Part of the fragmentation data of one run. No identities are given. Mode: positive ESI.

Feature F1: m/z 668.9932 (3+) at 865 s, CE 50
<pre>
152.9412  104;
171.0772  122;
187.1076  237;
228.4293  272;
519.9315  107;
623.9803  164;
647.6620  999;
647.9930  621;
648.3326  131;
1795.9053  140
</pre>

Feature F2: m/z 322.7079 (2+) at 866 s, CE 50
<pre>
70.0650  114;
72.0808  143;
84.0443  63;
84.0807  999;
86.0964  212;
95.2777  41;
118.0291  39;
129.1018  63;
173.6415  41;
175.1195  49;
201.1249  45;
228.4075  101;
516.3183  67;
567.1925  40
</pre>

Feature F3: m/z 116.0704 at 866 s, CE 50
<pre>
70.0650  999;
116.0705  239
</pre>

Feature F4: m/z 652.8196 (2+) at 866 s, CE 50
<pre>
152.0827  225;
169.1093  233;
171.0761  191;
212.7371  182;
228.4270  999;
502.7347  162;
508.2191  176;
652.8248  915;
758.3832  231;
862.6100  162
</pre>

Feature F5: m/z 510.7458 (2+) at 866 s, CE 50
<pre>
120.0809  248;
163.5101  159;
228.4169  999;
263.0423  202;
510.7447  196
</pre>

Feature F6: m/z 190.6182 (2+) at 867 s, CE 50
<pre>
56.0494  101;
69.0697  29;
84.0807  999;
85.0842  24;
86.0965  97;
95.0605  53;
110.0712  563;
156.0768  385;
228.4001  33;
228.4308  55;
251.1508  24;
269.1609  28
</pre>

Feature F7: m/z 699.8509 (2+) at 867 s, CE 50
<pre>
147.1130  149;
171.0769  365;
223.4251  132;
228.4048  999;
228.4365  416;
388.2171  328;
875.2722  142;
983.4956  533;
984.5098  190
</pre>

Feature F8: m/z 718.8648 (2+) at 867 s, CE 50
<pre>
218.9172  81;
228.3976  453;
228.4296  999;
328.9929  81;
718.8652  233;
865.7434  94
</pre>

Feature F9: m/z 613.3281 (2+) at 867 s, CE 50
<pre>
167.0923  278;
190.4037  149;
195.0878  521;
228.4178  856;
239.1133  999;
262.0489  145;
262.1414  173;
287.0299  161;
350.2870  183;
375.2297  324;
461.1405  157;
613.3350  188
</pre>

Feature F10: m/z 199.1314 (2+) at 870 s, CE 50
<pre>
56.0494  65;
67.0542  37;
69.0696  29;
70.0286  44;
84.0444  27;
84.0807  999;
86.0965  80;
95.0602  45;
110.0712  479;
116.0342  64;
156.0767  418;
251.1498  22;
269.1604  27
</pre>

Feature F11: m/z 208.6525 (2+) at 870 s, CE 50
<pre>
60.0555  121;
69.0699  73;
70.0650  939;
84.0807  999;
85.0647  76;
86.0962  176;
112.0867  205;
129.1020  107;
130.0858  122;
157.1086  134;
183.1493  78;
225.1715  77;
228.4259  133;
242.1969  101
</pre>

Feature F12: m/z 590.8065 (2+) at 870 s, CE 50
<pre>
129.1018  192;
129.5583  135;
171.0770  177;
228.4177  999;
293.4338  129;
293.4756  134;
514.2726  154;
560.1203  159;
590.8065  388;
712.3448  202;
852.4337  190;
909.4471  192;
1040.4200  187
</pre>

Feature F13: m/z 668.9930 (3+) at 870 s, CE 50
<pre>
187.1067  162;
228.4177  999;
327.2163  130;
372.7334  143;
647.6658  652;
647.9950  479;
784.3977  162;
940.6787  139;
1053.4454  132;
1681.0994  159
</pre>

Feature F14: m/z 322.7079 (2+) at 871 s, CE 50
<pre>
70.0652  95;
72.0808  121;
84.0450  35;
84.0807  999;
86.0964  163;
116.0703  38;
117.9919  30;
129.1022  49;
175.1193  90;
201.1243  42;
218.4204  31;
228.4011  92;
228.4327  84;
516.3140  105
</pre>

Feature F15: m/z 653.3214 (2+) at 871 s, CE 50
<pre>
148.7005  459;
166.0743  362;
228.4273  999;
248.2302  460;
591.3044  401;
653.3295  486;
1156.9906  389
</pre>

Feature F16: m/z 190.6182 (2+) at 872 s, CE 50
<pre>
56.0495  69;
67.0541  24;
69.0699  22;
83.0602  22;
84.0807  999;
85.0841  21;
86.0964  79;
95.0604  46;
110.0711  452;
156.0767  383;
228.4074  56;
269.1602  34
</pre>

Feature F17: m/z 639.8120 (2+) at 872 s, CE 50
<pre>
157.1890  180;
172.3421  182;
228.4019  999;
228.4339  777;
279.6799  176;
292.3803  187;
297.3457  188;
343.4789  193;
423.0797  227;
495.0828  198;
582.3021  308;
639.8185  585
</pre>

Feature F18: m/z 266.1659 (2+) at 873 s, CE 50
<pre>
60.0554  111;
69.0699  149;
70.0649  477;
84.0807  999;
86.0965  102;
110.0713  254;
112.0871  174;
121.0847  61;
129.1026  169;
130.0859  126;
157.1081  93;
174.1356  61;
228.4088  346;
249.1357  84
</pre>

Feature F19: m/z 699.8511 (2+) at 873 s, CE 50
<pre>
228.4046  999;
228.4350  652;
304.1614  503;
373.2220  290;
609.4150  304;
1158.5613  293
</pre>

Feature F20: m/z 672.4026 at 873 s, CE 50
<pre>
84.1057  95;
118.4613  121;
136.9252  115;
228.4094  999
</pre>

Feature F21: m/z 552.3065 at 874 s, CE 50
<pre>
76.1820  122;
78.5723  135;
84.0806  326;
101.4560  124;
111.4340  155;
171.1505  144;
228.4181  999;
288.6144  149;
356.3264  159
</pre>

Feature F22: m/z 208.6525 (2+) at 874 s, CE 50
<pre>
60.0554  105;
69.0698  72;
70.0650  999;
84.0806  980;
85.0648  51;
86.0963  169;
112.0869  223;
129.1021  96;
130.0858  118;
157.1082  145;
181.0968  47;
183.1487  80;
225.1713  77;
242.1978  81
</pre>

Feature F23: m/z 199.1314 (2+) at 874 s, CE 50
<pre>
56.0496  71;
67.0542  59;
69.0704  47;
70.0288  70;
70.0649  42;
72.0808  47;
84.0806  999;
86.0963  123;
95.0607  59;
110.0712  605;
116.0343  85;
156.0764  414;
228.4053  172;
228.4370  73
</pre>

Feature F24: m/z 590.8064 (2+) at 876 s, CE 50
<pre>
127.0866  160;
190.0415  157;
208.2082  141;
228.4180  999;
405.2085  138;
427.9244  142;
590.8107  224
</pre>

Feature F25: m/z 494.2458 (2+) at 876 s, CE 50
<pre>
110.0718  264;
129.1023  718;
139.8254  304;
173.0567  380;
228.3987  502;
228.4299  999;
253.2493  261
</pre>

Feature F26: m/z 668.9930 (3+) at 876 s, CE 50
<pre>
228.3749  418;
228.4243  999;
346.0004  138;
647.6632  441;
647.9930  338
</pre>

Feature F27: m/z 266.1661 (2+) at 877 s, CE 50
<pre>
60.0557  113;
69.0696  75;
70.0650  624;
84.0806  999;
86.0965  100;
88.0393  82;
110.0711  238;
112.0866  208;
129.1026  122;
130.0864  112;
157.1082  105;
225.1710  108;
228.4282  254;
242.1985  82
</pre>

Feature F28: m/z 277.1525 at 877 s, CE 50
<pre>
56.0494  38;
70.0650  31;
84.0806  999;
85.0839  662;
129.1022  41;
130.1058  45;
260.1310  34
</pre>

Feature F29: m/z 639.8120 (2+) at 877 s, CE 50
<pre>
143.0820  207;
171.0761  280;
228.3991  419;
228.4313  774;
228.4888  125;
240.7064  142;
582.2991  641;
639.8090  999;
950.4638  342
</pre>

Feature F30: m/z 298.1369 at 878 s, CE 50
<pre>
98.8526  864;
151.0840  999;
158.8679  808;
281.8859  843;
298.1351  852
</pre>

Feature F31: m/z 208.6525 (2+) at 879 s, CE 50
<pre>
60.0443  137;
69.0698  78;
70.0651  999;
84.0441  168;
84.0806  619;
84.0864  91;
85.0649  82;
86.0965  169;
112.0873  141;
129.1026  120;
157.1082  88;
181.0972  167;
228.4061  142;
242.1960  100
</pre>

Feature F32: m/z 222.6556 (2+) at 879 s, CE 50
<pre>
55.8925  58;
60.0557  224;
65.0850  65;
69.0701  54;
70.0650  999;
86.0965  185;
90.7626  59;
99.5870  60;
110.0723  63;
175.1187  78;
228.4140  204;
253.1851  58;
271.1755  73;
288.2071  68
</pre>

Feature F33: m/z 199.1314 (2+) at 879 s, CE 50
<pre>
56.0497  83;
70.0287  166;
70.0651  174;
76.5144  94;
84.0806  999;
86.0964  386;
97.7111  76;
99.8538  77;
110.0710  444;
116.0341  142;
156.0768  233;
218.8798  85;
224.9422  80;
228.4121  717
</pre>

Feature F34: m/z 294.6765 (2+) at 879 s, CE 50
<pre>
70.0651  140;
84.0807  999;
86.0964  109;
116.6561  96;
184.1241  90;
197.1034  140;
228.4044  953;
228.4366  502
</pre>

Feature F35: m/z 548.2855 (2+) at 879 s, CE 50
<pre>
161.0871  227;
185.1142  227;
228.3992  579;
228.4309  999;
262.0229  219;
320.1725  330;
729.1279  233;
877.3052  232
</pre>

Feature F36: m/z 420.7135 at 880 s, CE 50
<pre>
72.0808  767;
110.0711  999;
173.1277  686;
225.9704  518
</pre>

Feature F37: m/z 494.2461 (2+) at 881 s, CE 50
<pre>
107.8915  230;
116.0713  178;
129.1027  488;
145.0608  224;
173.0565  236;
195.9231  188;
228.4062  999;
228.4365  294;
331.2122  265;
372.7072  281;
396.8517  219;
419.5083  178;
447.8517  189;
744.4078  207
</pre>

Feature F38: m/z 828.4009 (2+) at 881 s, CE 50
<pre>
171.0757  999;
218.1511  259;
228.4304  388;
238.8215  221;
256.2417  194;
300.1205  287;
388.2198  485;
691.0695  219;
756.8844  264;
828.3996  284;
1096.5402  231;
1240.5908  558;
1241.6113  290;
1268.5747  291
</pre>

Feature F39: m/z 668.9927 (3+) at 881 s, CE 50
<pre>
167.3133  280;
183.3821  278;
208.6928  304;
228.4120  999;
364.3336  261;
647.6575  514;
647.9973  302;
1701.2258  297
</pre>

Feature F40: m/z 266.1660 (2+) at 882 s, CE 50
<pre>
60.0557  86;
69.0699  67;
70.0651  619;
84.0807  999;
86.0966  78;
110.0712  205;
112.0865  181;
129.1026  150;
130.0865  136;
157.1086  126;
225.1712  100;
228.4170  735;
242.1996  86;
249.1344  70
</pre>

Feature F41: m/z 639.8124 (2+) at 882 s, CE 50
<pre>
171.0771  455;
228.4187  905;
304.6363  243;
582.2968  447;
639.8157  999;
1014.9742  279
</pre>

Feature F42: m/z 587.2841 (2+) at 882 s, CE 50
<pre>
127.0846  93;
140.4031  91;
228.4172  999;
587.2869  116
</pre>

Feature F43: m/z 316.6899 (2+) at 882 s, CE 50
<pre>
70.0652  205;
72.0809  95;
74.0600  206;
84.0807  999;
86.0966  172;
112.0874  112;
115.0868  68;
129.1027  132;
130.0864  168;
225.1690  77;
228.3987  323;
228.4310  584;
241.1304  180;
258.1569  130
</pre>

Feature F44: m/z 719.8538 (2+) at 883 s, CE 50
<pre>
168.7332  122;
171.0766  289;
211.5582  130;
228.4211  483;
263.4558  145;
626.2841  147;
634.8012  257;
719.8531  999;
984.4397  213;
1135.0979  135
</pre>

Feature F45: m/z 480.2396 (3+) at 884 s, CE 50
<pre>
213.4403  529;
228.3837  821;
228.3966  816;
228.4329  824;
501.2472  999;
549.7750  564;
560.4318  471;
578.2822  514;
628.3976  536;
1004.8727  528;
1051.8859  495
</pre>

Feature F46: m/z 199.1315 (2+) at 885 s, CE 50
<pre>
69.0699  135;
70.0287  189;
70.0651  173;
72.0805  114;
84.0807  999;
86.0963  790;
86.6813  135;
96.3463  115;
110.0710  616;
156.0775  191;
161.9895  115;
228.4173  867;
245.1797  119;
277.3529  117
</pre>

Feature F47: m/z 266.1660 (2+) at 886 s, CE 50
<pre>
69.0699  71;
70.0651  440;
84.0806  999;
86.0963  77;
110.0714  340;
112.0870  147;
129.1022  133;
130.0863  137;
225.1713  77;
228.3951  222;
228.4276  941;
231.1228  77;
242.1961  69;
249.1340  70
</pre>

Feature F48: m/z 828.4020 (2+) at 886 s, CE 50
<pre>
171.0765  355;
228.4173  999;
242.1133  84;
246.2355  73;
300.1183  105;
354.5305  86;
388.2184  232;
492.1586  73;
828.4028  86;
1240.5936  290;
1241.5891  198
</pre>

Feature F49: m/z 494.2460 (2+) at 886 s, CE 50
<pre>
110.0709  363;
129.1023  692;
138.6265  429;
143.0816  360;
173.0551  495;
228.4275  999;
256.4911  379;
262.4055  336;
331.2112  433;
372.7075  477;
628.6408  327;
744.3970  359;
801.9065  321;
827.1954  374
</pre>

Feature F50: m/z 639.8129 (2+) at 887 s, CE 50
<pre>
135.5535  144;
142.9659  137;
167.6624  135;
171.0789  155;
228.4101  999;
266.4837  135;
404.9288  141;
582.8040  198;
639.8133  397;
761.7775  149
</pre>

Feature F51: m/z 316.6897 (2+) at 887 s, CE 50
<pre>
70.0650  240;
72.0807  61;
74.0601  178;
84.0445  61;
84.0807  999;
86.0963  204;
112.0870  78;
129.1018  182;
130.0858  154;
147.1127  107;
228.4255  73;
241.1298  248;
258.1559  127;
486.2693  72
</pre>

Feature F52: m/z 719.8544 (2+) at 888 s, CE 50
<pre>
155.0809  69;
171.0761  313;
175.1193  125;
228.4164  181;
356.6735  65;
541.2546  110;
626.2903  119;
634.8024  321;
635.3073  114;
710.8463  61;
719.8548  999;
782.2037  60;
984.4399  94;
1081.4963  64
</pre>

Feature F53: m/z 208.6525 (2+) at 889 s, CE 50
<pre>
60.0556  88;
69.0699  76;
70.0651  716;
70.1014  68;
84.0445  165;
84.0807  999;
86.0965  199;
86.6488  65;
112.0870  98;
175.1191  153;
181.0971  130;
228.3942  66;
228.4248  667;
288.2034  127
</pre>

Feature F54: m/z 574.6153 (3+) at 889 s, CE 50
<pre>
167.8072  427;
180.5579  356;
195.0882  617;
228.4272  999;
311.5482  454;
373.8494  421;
564.1098  421;
614.0296  378;
711.3786  508;
768.3897  579;
1000.0836  465
</pre>

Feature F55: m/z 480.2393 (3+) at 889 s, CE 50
<pre>
171.0767  355;
228.4172  999;
245.3557  117;
335.1200  138;
366.8499  133;
462.5036  129;
501.2419  578;
501.7438  280;
541.2620  169;
549.7695  153;
578.2813  403;
634.8055  183;
635.3060  176
</pre>

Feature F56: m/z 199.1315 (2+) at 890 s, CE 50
<pre>
50.9883  103;
53.9297  114;
69.0698  179;
70.0651  135;
72.0807  202;
74.0963  203;
84.0807  999;
86.0963  674;
110.0713  507;
156.0757  111;
228.4127  348
</pre>

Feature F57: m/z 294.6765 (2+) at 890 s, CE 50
<pre>
70.0651  228;
70.3874  102;
84.0808  999;
86.0964  208;
129.1024  125;
130.0861  107;
197.1033  238;
228.4179  697;
267.1002  105;
303.5001  86
</pre>

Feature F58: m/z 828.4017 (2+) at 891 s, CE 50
<pre>
171.0771  314;
181.5390  95;
228.3996  683;
228.4321  999;
254.8276  89;
388.2188  297;
660.3816  103;
842.0290  94;
848.5329  112;
996.4456  102;
1068.2686  99;
1240.5883  135;
1241.5958  192
</pre>

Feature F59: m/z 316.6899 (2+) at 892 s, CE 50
<pre>
69.1084  53;
70.0653  217;
72.0809  75;
74.0600  147;
84.0807  999;
86.0966  225;
115.0864  79;
129.1023  178;
130.0866  150;
223.1200  64;
228.4306  119;
241.1309  193;
258.1562  110;
466.5245  57
</pre>

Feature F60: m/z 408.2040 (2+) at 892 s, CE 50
<pre>
228.4175  999;
391.5472  73;
411.4752  81;
444.1856  116;
572.2425  119;
658.5859  74;
798.3049  66;
809.0692  61
</pre>

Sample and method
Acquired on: Thermo Orbitrap Exploris 240
Run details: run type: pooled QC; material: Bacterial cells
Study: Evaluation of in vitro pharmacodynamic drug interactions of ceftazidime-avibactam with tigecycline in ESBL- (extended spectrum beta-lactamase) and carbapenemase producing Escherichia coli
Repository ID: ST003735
